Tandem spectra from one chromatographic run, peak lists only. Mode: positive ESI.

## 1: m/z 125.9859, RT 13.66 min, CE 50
84.9601:34 108.0446:100 120.0653:34

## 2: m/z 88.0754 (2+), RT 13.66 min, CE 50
42.3971:8 43.0178:17 62.9505:9 70.0651:45 79.5453:9 88.0756:100

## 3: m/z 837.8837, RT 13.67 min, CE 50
88.9403:100 119.4668:83 119.5937:88 145.2131:73 234.8367:85

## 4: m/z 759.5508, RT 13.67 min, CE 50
669.8297:100

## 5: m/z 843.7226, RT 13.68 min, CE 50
3001.8569:80 3153.0872:89 4025.0469:100 4409.3350:88 4832.1450:84

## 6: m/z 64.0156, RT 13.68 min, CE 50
40.0484:71 41.9116:77 42.2987:83 42.5400:82 42.7674:90 42.9237:92 43.0485:85 43.4884:83 45.7664:100 46.1127:84 46.6080:93 47.5415:79 47.8268:95 48.3087:88 50.5022:96 50.7627:90 52.0154:87 53.3382:94 53.9000:73 54.5039:99 55.0689:95 56.1863:88 61.2165:77

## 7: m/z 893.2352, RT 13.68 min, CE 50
457.4745:64 745.7433:63 876.2803:65 893.2449:100

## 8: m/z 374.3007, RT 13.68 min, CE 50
64.9092:97 73.9793:88 76.6880:95 93.1994:95 286.8417:100

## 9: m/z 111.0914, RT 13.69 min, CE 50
70.0651:17 111.0916:100

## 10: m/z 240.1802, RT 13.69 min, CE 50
60.4882:90 64.3270:100 69.4800:93 71.2620:95 89.3734:86 123.2620:95 143.5480:94 172.0449:87

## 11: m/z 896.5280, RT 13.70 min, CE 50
602.8851:100

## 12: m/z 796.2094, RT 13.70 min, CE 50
84.0807:91 110.0718:100 120.0798:58 125.0412:48 285.6975:45 566.8474:43 646.8528:48 728.7827:46

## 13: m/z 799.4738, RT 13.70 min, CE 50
740.0966:100

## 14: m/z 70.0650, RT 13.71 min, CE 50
53.1359:2 70.0651:100

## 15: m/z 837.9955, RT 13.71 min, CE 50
179.8591:80 688.6364:100

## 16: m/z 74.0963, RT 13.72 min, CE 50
46.0651:11 74.0964:100

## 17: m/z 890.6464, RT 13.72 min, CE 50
425.2188:36 441.1875:44 485.2892:30 542.3000:32 638.8367:31 654.3616:70 749.4476:35 749.6164:30 767.4431:100 820.5128:39 870.4556:34

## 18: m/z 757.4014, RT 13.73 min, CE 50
406.2355:87 501.1267:100

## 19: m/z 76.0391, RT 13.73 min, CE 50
48.1422:49 70.0871:53 72.8283:57 76.0391:100

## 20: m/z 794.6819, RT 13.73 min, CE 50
232.1711:92 489.3281:98 538.5848:100 753.8303:96

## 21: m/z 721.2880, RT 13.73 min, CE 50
82.0294:29 84.0807:68 86.0965:69 110.0714:100 120.0810:36 129.1015:33 141.1035:32 427.1261:32

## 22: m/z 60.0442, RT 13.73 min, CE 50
42.0338:2 43.0178:38 60.0443:100

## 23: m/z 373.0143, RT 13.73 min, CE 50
68.9058:85 74.9113:90 90.4408:100 131.0848:93 215.7125:98

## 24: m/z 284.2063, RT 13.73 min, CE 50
50.9689:80 52.7042:88 53.2664:75 59.1811:72 65.5542:100 69.4944:78 73.8651:91 78.9596:75 228.4329:89

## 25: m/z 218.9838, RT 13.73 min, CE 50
101.5889:100 183.8205:89

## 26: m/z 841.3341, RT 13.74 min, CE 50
467.1961:33 524.2470:44 538.2341:41 553.3094:43 637.3329:37 654.3600:100 767.4431:93 772.4222:36 772.9329:38 829.4850:37

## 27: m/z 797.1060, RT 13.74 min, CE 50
405.2244:73 486.9874:80 767.4515:100

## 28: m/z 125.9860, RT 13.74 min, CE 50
68.7077:29 77.4054:28 105.5620:25 106.5008:26 108.0446:100

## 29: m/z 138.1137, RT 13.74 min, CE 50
57.8911:5 74.0785:100 121.0870:30

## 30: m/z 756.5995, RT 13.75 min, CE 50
84.0807:51 86.0961:37 110.0713:100 175.0122:28

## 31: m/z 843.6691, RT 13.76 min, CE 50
681.6953:94 777.6512:100

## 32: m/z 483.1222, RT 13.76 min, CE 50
51.8758:86 61.2071:92 68.5027:86 70.1479:82 94.1785:100 96.2301:89 103.0679:90 120.9387:82 233.3176:94 296.7924:99

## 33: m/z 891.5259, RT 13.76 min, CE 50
621.3441:100 773.6646:84

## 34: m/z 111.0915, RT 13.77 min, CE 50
70.0650:18 111.0916:100

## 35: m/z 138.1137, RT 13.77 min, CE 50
48.9698:34 70.0652:44 81.0699:44 92.1103:100 98.0966:65 111.0919:57 121.0397:51

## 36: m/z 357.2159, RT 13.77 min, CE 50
58.0652:35 175.8871:25 225.1278:100 250.2708:29

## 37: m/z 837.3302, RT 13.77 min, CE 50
126.2391:86 132.1447:100 140.6523:86 183.0804:87 192.8831:92 212.4527:98

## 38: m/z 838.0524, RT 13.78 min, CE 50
94.3516:87 167.6979:88 194.3417:83 324.2286:100 468.3636:96

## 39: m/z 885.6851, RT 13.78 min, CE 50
110.0711:100 120.0812:23 122.8687:23 192.1733:25 240.2677:25 407.4302:25

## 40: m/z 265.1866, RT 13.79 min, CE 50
53.2550:95 106.1211:100

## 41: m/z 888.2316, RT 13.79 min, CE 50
110.0710:91 197.7873:94 216.2290:93 749.3516:100

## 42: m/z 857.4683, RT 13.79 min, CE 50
129.1024:59 228.4220:100 304.0087:51

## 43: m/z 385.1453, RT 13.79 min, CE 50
96.9057:99 127.0911:80 155.0800:89 231.1254:82 255.9839:100 372.9095:90

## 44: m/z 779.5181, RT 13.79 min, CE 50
84.0809:97 86.0958:94 138.1502:87 490.3816:100

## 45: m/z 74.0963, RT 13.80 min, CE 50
46.0651:11 74.0964:100

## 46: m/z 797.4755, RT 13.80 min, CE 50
587.3257:60 654.3603:100 758.2834:68 767.4489:94

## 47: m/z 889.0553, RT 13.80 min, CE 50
108.9690:73 110.0713:100 129.1026:72 161.9466:72 264.9930:88 781.0606:98 806.4163:95

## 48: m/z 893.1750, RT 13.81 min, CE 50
558.2933:69 636.0278:100 636.1736:76 648.6534:68

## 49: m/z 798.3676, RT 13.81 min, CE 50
410.9278:100

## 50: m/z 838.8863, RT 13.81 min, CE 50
125.5946:76 698.7532:100 805.9337:75

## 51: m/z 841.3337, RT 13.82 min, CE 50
462.8991:41 582.2925:52 654.3608:76 655.3641:51 749.4460:65 767.4457:100 773.4185:47 838.8832:45 841.3429:56

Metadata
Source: Homo sapiens (uninfected)
Mass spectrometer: Thermo Orbitrap Exploris 240
This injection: health: uninfected; material: red blood cells; time: 12 h; treatment: vehicle (DMSO); chromatography: HILIC; Atlantis Premier BEH Z-HILIC (100 x 2.1mm, 1.7um)
Title: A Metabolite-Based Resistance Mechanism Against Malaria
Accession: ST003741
